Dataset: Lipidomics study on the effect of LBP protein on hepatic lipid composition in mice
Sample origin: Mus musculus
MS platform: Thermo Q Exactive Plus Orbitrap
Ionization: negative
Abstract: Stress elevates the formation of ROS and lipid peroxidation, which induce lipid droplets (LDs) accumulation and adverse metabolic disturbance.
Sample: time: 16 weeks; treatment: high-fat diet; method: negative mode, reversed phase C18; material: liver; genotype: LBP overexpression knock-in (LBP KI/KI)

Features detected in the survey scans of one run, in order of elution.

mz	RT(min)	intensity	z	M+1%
201.148	1.75	5.4e4	-	-
762.271	1.75	5.2e4	-	-
299.221	1.75	4.3e4	-	-
496.265	1.77	1.4e5	1	33
636.250	1.77	1.4e5	-	-
270.889	1.77	7.1e4	-	-
229.951	1.77	7.1e4	-	-
577.273	1.77	6.8e4	-	-
616.289	1.77	6.3e4	-	-
337.011	1.77	5.1e4	-	-
249.806	1.77	4.9e4	3	62
306.966	1.77	4.7e4	-	-
281.174	1.77	4.1e4	-	-
255.122	1.77	4.0e4	-	-
526.312	1.80	9.9e4	1	36
330.994	1.80	8.5e4	-	-
522.280	1.80	5.3e4	-	-
390.904	1.80	4.9e4	-	-
634.369	1.80	4.9e4	-	-
340.895	1.80	4.4e4	-	-
398.981	1.80	4.0e4	-	-
658.330	1.82	1.6e5	1	38
802.555	1.82	1.1e5	1	42
504.270	1.82	7.3e4	-	-
243.195	1.82	5.7e4	-	-
321.951	1.82	5.4e4	-	-
216.034	1.82	5.3e4	-	-
674.303	1.82	5.2e4	-	-
804.569	1.82	4.8e4	-	-
205.070	1.82	4.5e4	-	-
301.545	1.82	4.2e4	-	-
266.149	1.82	4.1e4	-	-
229.179	1.82	3.9e4	-	-
231.086	1.82	3.9e4	-	-
484.867	1.82	3.9e4	-	-
348.938	1.84	9.7e4	-	-
615.347	1.84	8.0e4	-	-
506.903	1.84	5.8e4	-	-
297.983	1.84	4.9e4	-	-
726.317	1.84	4.8e4	-	-
530.321	1.84	4.4e4	-	-
580.315	1.84	4.1e4	-	-
523.086	1.84	3.8e4	-	-
228.797	1.86	1.4e5	-	-
462.266	1.86	6.9e4	-	-
297.169	1.86	4.7e4	-	-
377.083	1.89	2.8e5	1	15
404.102	1.89	5.2e4	-	-
243.955	1.89	4.5e4	-	-
389.937	1.89	3.9e4	-	-
552.327	1.91	9.5e4	1	35
508.872	1.91	4.8e4	-	-
574.891	1.91	4.4e4	-	-
306.917	1.91	4.0e4	-	-
502.291	1.93	1.5e5	1	35
530.863	1.93	5.6e4	-	-
328.056	1.93	4.6e4	-	-
332.858	1.93	4.4e4	-	-
514.890	1.93	4.2e4	-	-
217.106	1.93	3.9e4	-	-
322.902	1.93	3.9e4	-	-
526.291	1.96	1.3e5	1	44
360.972	1.96	7.8e4	-	-
416.925	1.96	6.6e4	-	-
384.933	1.96	5.5e4	-	-
524.845	1.96	5.2e4	-	-
490.929	1.96	5.1e4	-	-
249.148	1.96	4.4e4	-	-
384.860	1.96	4.1e4	-	-
554.285	1.98	9.7e4	-	-
254.915	1.98	7.0e4	-	-
254.974	1.98	6.0e4	-	-
484.912	1.98	5.1e4	-	-
232.913	1.98	4.8e4	-	-
253.143	1.98	4.5e4	-	-
608.352	2.00	9.9e4	-	-
257.101	2.00	5.5e4	-	-
255.231	2.02	2.0e5	-	-
619.336	2.05	2.9e5	1	39
652.341	2.05	2.8e5	1	39
822.232	2.05	1.8e5	-	-
754.244	2.05	1.8e5	1	37
687.323	2.05	1.4e5	-	-
828.249	2.05	1.1e5	-	-
874.245	2.05	1.0e5	-	-
622.234	2.05	9.0e4	-	-
272.229	2.05	8.9e4	-	-
788.315	2.05	8.7e4	-	-
339.252	2.05	8.4e4	-	-
386.128	2.05	8.1e4	-	-
222.048	2.05	7.1e4	-	-
202.013	2.05	6.9e4	-	-
282.250	2.05	5.4e4	-	-
806.259	2.07	3.0e5	1	32
686.256	2.07	2.9e5	1	45
760.263	2.07	2.7e5	1	31
720.327	2.07	2.0e5	-	-
708.240	2.07	1.9e5	-	-
557.317	2.07	1.7e5	-	-
660.277	2.07	1.7e5	-	-
682.254	2.07	1.6e5	-	-
685.250	2.07	1.6e5	-	-
1171.629	2.07	1.6e5	1	71
215.020	2.07	1.4e5	-	-
641.374	2.07	1.3e5	-	-
1119.619	2.07	1.2e5	-	-
890.220	2.07	1.1e5	-	-
640.251	2.07	1.0e5	-	-
540.554	2.07	9.7e4	-	-
225.111	2.07	9.7e4	-	-
728.242	2.07	8.4e4	-	-
616.358	2.07	7.9e4	-	-
528.305	2.07	6.3e4	-	-
640.390	2.09	1.7e5	-	-
654.307	2.09	1.3e5	1	48
776.228	2.09	1.1e5	-	-
850.285	2.09	9.4e4	-	-
594.339	2.09	8.3e4	-	-
213.148	2.09	8.3e4	-	-
266.074	2.09	8.1e4	-	-
540.108	2.09	8.0e4	-	-
211.096	2.09	7.9e4	-	-
753.235	2.09	7.8e4	-	-
316.885	2.09	6.1e4	-	-
812.210	2.09	5.7e4	-	-
1061.672	2.11	1.9e5	1	58
638.364	2.11	1.7e5	1	55
306.074	2.11	1.6e5	-	-
714.310	2.11	9.5e4	-	-
255.158	2.11	9.0e4	-	-
734.259	2.11	8.3e4	-	-
296.229	2.11	8.3e4	-	-
243.122	2.11	7.2e4	-	-
228.958	2.11	6.8e4	-	-
203.091	2.11	6.5e4	-	-
666.272	2.14	1.6e5	-	-
287.221	2.14	1.6e5	-	-
213.075	2.14	1.2e5	-	-
233.101	2.14	1.2e5	-	-
239.091	2.14	1.1e5	-	-
536.236	2.14	1.0e5	-	-
236.013	2.14	8.1e4	-	-
219.086	2.14	7.5e4	-	-
718.290	2.14	7.5e4	-	-
702.316	2.16	2.3e5	-	-
588.250	2.16	2.3e5	-	-
201.111	2.16	2.1e5	-	-
506.321	2.16	2.0e5	-	-
295.226	2.16	2.0e5	-	-
947.605	2.16	1.8e5	-	-
610.369	2.16	1.6e5	-	-
812.275	2.16	1.4e5	-	-
650.304	2.16	1.1e5	-	-
618.305	2.16	1.1e5	-	-
564.288	2.16	1.1e5	-	-
314.240	2.16	8.3e4	-	-
228.975	2.16	7.0e4	-	-
263.007	2.16	6.1e4	-	-
582.233	2.18	1.9e5	-	-
696.299	2.18	1.8e5	-	-
632.338	2.18	1.2e5	-	-
556.315	2.18	1.1e5	-	-
271.190	2.18	9.2e4	-	-
619.285	2.18	6.9e4	-	-
312.224	2.18	6.2e4	-	-
650.220	2.20	9.5e4	-	-
271.117	2.20	7.0e4	-	-
223.132	2.20	3.9e4	-	-
279.037	2.23	7.7e4	-	-
253.106	2.23	4.1e4	-	-
751.263	2.25	1.0e5	-	-
226.995	2.25	6.3e4	-	-
379.080	2.25	6.0e4	-	-
328.056	2.25	5.5e4	-	-
208.983	2.25	4.9e4	-	-
400.845	2.25	4.9e4	-	-
664.382	2.25	4.7e4	-	-
270.991	2.25	4.6e4	-	-
343.005	2.25	4.6e4	-	-
688.205	2.25	4.5e4	-	-
316.034	2.25	4.5e4	-	-
729.275	2.27	1.9e5	1	36
506.285	2.27	1.1e5	-	-
676.235	2.27	1.0e5	-	-
683.278	2.27	8.6e4	-	-
719.264	2.27	7.9e4	-	-
646.204	2.27	7.5e4	-	-
238.917	2.27	6.7e4	-	-
313.200	2.27	6.3e4	-	-
578.217	2.27	5.7e4	-	-
332.920	2.27	5.5e4	-	-
617.151	2.27	5.1e4	-	-
205.024	2.27	4.2e4	-	-
269.138	2.27	3.9e4	-	-
614.266	2.29	2.7e5	1	28
797.260	2.29	1.4e5	-	-
699.240	2.29	9.5e4	-	-
697.352	2.29	8.7e4	-	-
562.252	2.29	8.5e4	-	-
390.266	2.29	7.9e4	-	-
